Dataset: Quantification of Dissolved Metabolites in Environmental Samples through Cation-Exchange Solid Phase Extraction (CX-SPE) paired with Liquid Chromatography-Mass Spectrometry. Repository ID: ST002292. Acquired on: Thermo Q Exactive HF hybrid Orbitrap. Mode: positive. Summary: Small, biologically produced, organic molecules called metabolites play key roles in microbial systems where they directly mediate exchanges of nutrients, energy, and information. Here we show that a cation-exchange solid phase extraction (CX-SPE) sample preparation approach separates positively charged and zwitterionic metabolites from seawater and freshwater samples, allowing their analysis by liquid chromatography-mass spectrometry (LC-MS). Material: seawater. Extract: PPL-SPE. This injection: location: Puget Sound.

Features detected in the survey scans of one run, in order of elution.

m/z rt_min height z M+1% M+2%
399.347 10.09 2.1e4 - - -
441.271 10.11 8.1e4 - - -
240.108 10.11 7.7e4 - - -
225.087 10.11 7.1e4 - - -
354.099 10.11 4.9e4 - - -
251.055 10.11 4.7e4 - - -
385.099 10.11 3.2e4 - - -
245.063 10.11 2.9e4 - - -
261.121 10.11 2.5e4 - - -
148.097 10.11 2.4e4 - - -
466.991 10.11 2.4e4 - - -
223.081 10.11 2.2e4 - - -
127.098 10.11 2.0e4 - - -
578.274 10.11 1.9e4 - - -
174.011 10.13 8.5e4 - - -
152.029 10.13 7.0e4 - - -
106.053 10.13 4.7e4 - - -
313.143 10.13 1.9e4 - - -
187.144 10.14 2.8e4 - - -
236.149 10.14 2.8e4 - - -
445.383 10.14 2.5e4 - - -
158.081 10.14 2.5e4 - - -
159.030 10.14 2.0e4 - - -
347.145 10.16 3.9e4 - - -
246.108 10.16 3.6e4 - - -
102.128 10.17 1.2e5 - - -
106.053 10.17 4.4e4 - - -
133.063 10.19 2.0e4 - - -
136.062 10.20 3.1e4 - - -
164.093 10.20 2.6e4 - - -
168.077 10.20 2.3e4 - - -
191.129 10.20 2.1e4 - - -
247.129 10.20 2.0e4 - - -
129.102 10.22 1.5e5 - - -
140.082 10.22 1.5e5 - - -
130.098 10.22 1.5e5 - - -
103.087 10.22 1.4e5 - - -
102.067 10.22 1.3e5 - - -
136.087 10.22 1.2e5 - - -
113.108 10.22 1.1e5 - - -
127.087 10.22 1.1e5 - - -
99.092 10.22 1.1e5 - - -
154.097 10.22 1.0e5 - - -
142.097 10.22 9.5e4 - - -
153.113 10.22 9.2e4 - - -
169.108 10.22 8.5e4 - - -
100.087 10.22 7.8e4 - - -
151.098 10.22 7.4e4 - - -
168.113 10.22 7.3e4 - - -
128.118 10.22 6.9e4 - - -
150.103 10.22 6.9e4 - - -
114.066 10.22 6.6e4 - - -
117.102 10.22 6.6e4 - - -
116.082 10.22 6.3e4 - - -
155.093 10.22 6.2e4 - - -
139.098 10.22 6.1e4 - - -
137.082 10.22 6.0e4 - - -
156.113 10.22 5.9e4 - - -
179.093 10.22 5.7e4 - - -
144.113 10.22 5.5e4 - - -
145.097 10.22 5.4e4 - - -
167.093 10.22 5.4e4 - - -
152.118 10.22 5.3e4 - - -
181.108 10.22 5.2e4 - - -
99.067 10.22 4.9e4 - - -
100.051 10.22 4.8e4 - - -
140.118 10.22 4.8e4 - - -
170.093 10.22 4.8e4 - - -
123.067 10.22 4.8e4 - - -
184.108 10.22 4.5e4 - - -
141.077 10.22 4.3e4 - - -
157.108 10.22 4.3e4 - - -
208.119 10.22 4.1e4 - - -
183.124 10.22 3.9e4 - - -
170.129 10.22 3.7e4 - - -
197.103 10.22 3.6e4 - - -
158.092 10.22 3.6e4 - - -
155.129 10.22 3.6e4 - - -
207.124 10.22 3.5e4 - - -
89.035 10.22 3.4e4 - - -
177.113 10.22 3.4e4 - - -
195.123 10.22 3.3e4 - - -
193.108 10.22 3.3e4 - - -
178.108 10.22 3.3e4 - - -
171.124 10.22 3.2e4 - - -
158.129 10.22 3.1e4 - - -
167.129 10.22 3.0e4 - - -
220.119 10.22 2.9e4 - - -
182.129 10.22 2.8e4 - - -
141.102 10.22 2.8e4 - - -
182.092 10.22 2.8e4 - - -
127.098 10.22 2.8e4 - - -
209.103 10.22 2.7e4 - - -
172.108 10.22 2.7e4 - - -
183.088 10.22 2.5e4 - - -
154.134 10.22 2.5e4 - - -
165.077 10.22 2.5e4 - - -
202.108 10.22 2.4e4 - - -
155.081 10.22 2.4e4 - - -
74.080 10.22 2.4e4 - - -
420.120 10.22 2.2e4 - - -
216.124 10.22 2.1e4 - - -
86.072 10.22 2.0e4 - - -
192.124 10.22 2.0e4 - - -
164.082 10.22 2.0e4 - - -
164.118 10.22 1.9e4 - - -
137.071 10.22 1.9e4 - - -
178.097 10.22 1.9e4 - - -
312.276 10.25 2.4e4 - - -
115.964 10.25 2.1e4 - - -
237.076 10.25 2.0e4 - - -
266.173 10.25 1.8e4 - - -
108.081 10.27 2.4e4 - - -
161.092 10.27 2.3e4 - - -
130.134 10.27 2.2e4 - - -
313.996 10.27 2.2e4 - - -
310.045 10.29 7.1e4 - - -
112.062 10.29 5.8e4 - - -
120.056 10.29 3.8e4 - - -
217.089 10.29 2.2e4 - - -
165.991 10.29 2.0e4 - - -
133.063 10.29 2.0e4 - - -
225.073 10.30 1.2e5 - - -
124.041 10.30 2.9e4 - - -
84.081 10.30 2.4e4 - - -
369.101 10.30 1.9e4 - - -
105.045 10.32 9.0e4 - - -
135.044 10.32 2.1e4 - - -
139.075 10.32 2.0e4 - - -
370.962 10.33 2.6e4 - - -
143.154 10.33 2.4e4 - - -
397.973 10.33 1.9e4 - - -
275.277 10.33 1.9e4 - - -
70.041 10.35 1.9e4 - - -
106.053 10.36 4.7e4 - - -
353.936 10.38 5.1e4 - - -
282.030 10.38 4.7e4 - - -
241.105 10.38 2.0e4 - - -
165.068 10.38 1.8e4 - - -
111.081 10.38 1.8e4 - - -
406.203 10.40 2.5e4 - - -
456.027 10.41 6.3e4 - - -
96.064 10.41 6.2e4 - - -
329.280 10.41 2.2e4 - - -
220.169 10.41 2.0e4 - - -
205.068 10.43 3.6e4 - - -
277.089 10.43 3.0e4 - - -
198.149 10.43 2.0e4 - - -
315.301 10.43 1.8e4 - - -
384.221 10.43 1.8e4 - - -
234.918 10.43 1.8e4 - - -
352.047 10.44 2.5e4 - - -
77.039 10.44 1.9e4 - - -
253.068 10.46 2.5e4 - - -
168.946 10.46 2.0e4 - - -
252.025 10.46 1.8e4 - - -
106.053 10.48 4.6e4 - - -
266.102 10.48 2.1e4 - - -
275.091 10.48 2.0e4 - - -
246.108 10.48 1.8e4 - - -
227.169 10.52 2.0e4 - - -
180.102 10.52 1.9e4 - - -
128.071 10.52 1.9e4 - - -
193.108 10.54 4.9e4 - - -
176.092 10.54 3.1e4 - - -
134.071 10.54 2.9e4 - - -
96.081 10.54 2.7e4 - - -
561.082 10.54 2.1e4 - - -
99.056 10.55 1.9e5 - - -
136.087 10.55 1.9e5 - - -
153.113 10.55 1.9e5 - - -
122.071 10.55 1.8e5 - - -
117.066 10.55 1.8e5 - - -
168.113 10.55 1.8e5 - - -
142.098 10.55 1.8e5 - - -
150.103 10.55 1.7e5 - - -
117.102 10.55 1.7e5 - - -
138.103 10.55 1.7e5 - - -
126.066 10.55 1.7e5 - - -
169.108 10.55 1.7e5 - - -
128.118 10.55 1.7e5 - - -
144.113 10.55 1.6e5 - - -
139.098 10.55 1.6e5 - - -
128.082 10.55 1.5e5 - - -
89.071 10.55 1.5e5 - - -
156.077 10.55 1.5e5 - - -
165.114 10.55 1.4e5 - - -
152.118 10.55 1.4e5 - - -
116.082 10.55 1.4e5 - - -
156.113 10.55 1.4e5 - - -
155.087 10.55 1.4e5 - - -
137.082 10.55 1.4e5 - - -
151.098 10.55 1.3e5 - - -
131.082 10.55 1.3e5 - - -
140.118 10.55 1.2e5 - - -
155.093 10.55 1.2e5 - - -
167.093 10.55 1.1e5 - - -
157.108 10.55 1.1e5 - - -
166.098 10.55 1.1e5 - - -
114.066 10.55 1.1e5 - - -
145.097 10.55 1.1e5 - - -
181.108 10.55 1.0e5 - - -
152.082 10.55 9.7e4 - - -
99.067 10.55 9.6e4 - - -
170.092 10.55 9.1e4 - - -
105.045 10.55 8.9e4 - - -
138.066 10.55 8.8e4 - - -
141.102 10.55 8.8e4 - - -
141.077 10.55 8.6e4 - - -
100.051 10.55 8.6e4 - - -
183.124 10.55 8.4e4 - - -
163.098 10.55 8.3e4 - - -
409.105 10.55 8.3e4 - - -
158.092 10.55 8.1e4 - - -
127.098 10.55 8.1e4 - - -
149.082 10.55 7.7e4 - - -
155.129 10.55 7.6e4 - - -
167.129 10.55 7.5e4 - - -
226.122 10.55 7.5e4 - - -
89.035 10.55 7.3e4 - - -
381.109 10.55 7.3e4 - - -
382.130 10.55 7.3e4 - - -
123.067 10.55 7.2e4 - - -
172.108 10.55 7.0e4 - - -
195.123 10.55 7.0e4 - - -
170.129 10.55 6.9e4 - - -
144.077 10.55 6.9e4 - - -
184.108 10.55 6.8e4 - - -
349.994 10.55 6.8e4 - - -
179.093 10.55 6.7e4 - - -
143.082 10.55 6.7e4 - - -
178.109 10.55 6.7e4 - - -
123.055 10.55 6.6e4 - - -
144.102 10.55 6.6e4 - - -
139.087 10.55 6.6e4 - - -
158.129 10.55 6.5e4 - - -
197.140 10.55 6.5e4 - - -
113.082 10.55 6.5e4 - - -
395.125 10.55 6.3e4 - - -
197.104 10.55 6.3e4 - - -
141.066 10.55 6.3e4 - - -
153.077 10.55 6.3e4 - - -
171.124 10.55 6.3e4 - - -
169.145 10.55 6.2e4 - - -
194.104 10.55 6.2e4 - - -
146.092 10.55 6.1e4 - - -
198.124 10.55 6.1e4 - - -
164.093 10.55 5.9e4 - - -
182.129 10.55 5.8e4 - - -
141.113 10.55 5.8e4 - - -
143.118 10.55 5.8e4 - - -
185.103 10.55 5.6e4 - - -
207.124 10.55 5.6e4 - - -
208.119 10.55 5.5e4 - - -
153.102 10.55 5.4e4 - - -
185.140 10.55 5.4e4 - - -
177.113 10.55 5.4e4 - - -
165.077 10.55 5.3e4 - - -
211.119 10.55 5.2e4 - - -
199.119 10.55 5.1e4 - - -
209.140 10.55 5.1e4 - - -
175.098 10.55 5.0e4 - - -
196.119 10.55 4.8e4 - - -
210.135 10.55 4.8e4 - - -
195.088 10.55 4.8e4 - - -
171.088 10.55 4.8e4 - - -
183.088 10.55 4.7e4 - - -
108.056 10.55 4.6e4 - - -
86.072 10.55 4.6e4 - - -
115.050 10.55 4.5e4 - - -
160.108 10.55 4.4e4 - - -
351.991 10.55 4.2e4 - - -
234.135 10.55 4.1e4 - - -
186.087 10.55 4.1e4 - - -
189.114 10.55 4.1e4 - - -
209.103 10.55 4.0e4 - - -
194.140 10.55 3.9e4 - - -
155.082 10.55 3.8e4 - - -
191.129 10.55 3.8e4 - - -
72.045 10.55 3.8e4 - - -
222.135 10.55 3.8e4 - - -
174.124 10.55 3.8e4 - - -
155.118 10.55 3.7e4 - - -
180.113 10.55 3.7e4 - - -
187.119 10.55 3.6e4 - - -
202.109 10.55 3.6e4 - - -
169.097 10.55 3.6e4 - - -
200.103 10.55 3.5e4 - - -
192.124 10.55 3.5e4 - - -
224.114 10.55 3.5e4 - - -
142.061 10.55 3.5e4 - - -
182.104 10.55 3.5e4 - - -
191.093 10.55 3.5e4 - - -
164.082 10.55 3.4e4 - - -
164.118 10.55 3.4e4 - - -
173.103 10.55 3.4e4 - - -
84.045 10.55 3.4e4 - - -
159.113 10.55 3.4e4 - - -
204.124 10.55 3.3e4 - - -
206.104 10.55 3.3e4 - - -
121.076 10.55 3.2e4 - - -
161.092 10.55 3.2e4 - - -
409.950 10.55 3.2e4 - - -
239.149 10.55 3.2e4 - - -
229.118 10.55 3.1e4 - - -
105.066 10.55 3.1e4 - - -
162.103 10.55 3.1e4 - - -
76.076 10.55 3.0e4 - - -
178.098 10.55 3.0e4 - - -
216.124 10.55 2.9e4 - - -
157.134 10.55 2.9e4 - - -
169.072 10.55 2.9e4 - - -
168.077 10.55 2.8e4 - - -
135.067 10.55 2.7e4 - - -
137.071 10.55 2.6e4 - - -
216.097 10.55 2.6e4 - - -
469.704 10.55 2.5e4 - - -
152.093 10.55 2.5e4 - - -
218.103 10.55 2.5e4 - - -
137.107 10.55 2.5e4 - - -
188.103 10.55 2.5e4 - - -
205.109 10.55 2.4e4 - - -
442.274 10.55 2.3e4 - - -
407.953 10.55 2.3e4 - - -
135.055 10.55 2.2e4 - - -
218.139 10.55 2.1e4 - - -
104.107 10.55 2.0e4 - - -
243.134 10.55 1.8e4 - - -
130.134 10.57 1.3e5 - - -
154.134 10.57 5.6e4 - - -
132.077 10.57 3.1e4 - - -
156.991 10.60 3.8e4 - - -
79.042 10.60 2.1e4 - - -
233.063 10.62 3.7e4 - - -
124.041 10.62 3.6e4 - - -
329.280 10.62 2.5e4 - - -
193.095 10.63 8.9e4 - - -
396.394 10.63 5.3e4 1 21 -
182.190 10.63 4.8e4 - - -
316.188 10.63 2.5e4 - - -
189.087 10.63 2.3e4 - - -
224.100 10.65 2.6e4 - - -
447.161 10.66 2.5e4 - - -
362.023 10.66 2.0e4 - - -
444.380 10.68 8.6e4 - - -
106.053 10.68 4.9e4 - - -
448.193 10.68 2.6e4 - - -
475.705 10.68 1.8e4 - - -
355.934 10.70 2.6e4 - - -
126.077 10.71 2.6e4 - - -
405.199 10.73 1.3e5 - - -
397.973 10.73 1.8e4 - - -
314.018 10.74 3.0e4 - - -
105.045 10.76 8.0e4 - - -
430.023 10.76 2.0e4 - - -
193.002 10.78 5.6e4 - - -
152.071 10.78 1.8e4 - - -
209.043 10.79 8.3e4 - - -
138.055 10.79 2.0e4 - - -
156.113 10.81 2.1e4 - - -
106.053 10.82 4.4e4 - - -
311.123 10.87 2.2e4 - - -
431.014 10.89 8.1e4 - - -
245.079 10.89 4.9e4 - - -
313.996 10.89 2.0e4 - - -
252.144 10.90 8.8e4 - - -
246.108 10.90 4.3e4 - - -
432.238 10.90 2.4e4 - - -
412.390 10.97 8.4e4 - - -
100.087 10.98 1.9e5 - - -
127.087 10.98 1.9e5 - - -
117.066 10.98 1.6e5 - - -
89.071 10.98 1.6e5 - - -
128.118 10.98 1.6e5 - - -
144.113 10.98 1.6e5 - - -
154.097 10.98 1.6e5 - - -
126.066 10.98 1.5e5 - - -
122.071 10.98 1.4e5 - - -
116.082 10.98 1.4e5 - - -
142.097 10.98 1.3e5 - - -
169.108 10.98 1.3e5 - - -
153.113 10.98 1.2e5 - - -
130.134 10.98 1.2e5 - - -
117.102 10.98 1.2e5 - - -
128.082 10.98 1.2e5 - - -
136.087 10.98 1.1e5 - - -
131.082 10.98 1.1e5 - - -
140.118 10.98 1.1e5 - - -
155.087 10.98 1.1e5 - - -
155.093 10.98 1.1e5 - - -
156.113 10.98 1.0e5 - - -
150.103 10.98 1.0e5 - - -
138.103 10.98 9.9e4 - - -
114.066 10.98 9.8e4 - - -
151.098 10.98 9.5e4 - - -
168.113 10.98 9.4e4 - - -
139.098 10.98 9.3e4 - - -
100.051 10.98 9.3e4 - - -
152.118 10.98 9.1e4 - - -
137.082 10.98 9.1e4 - - -
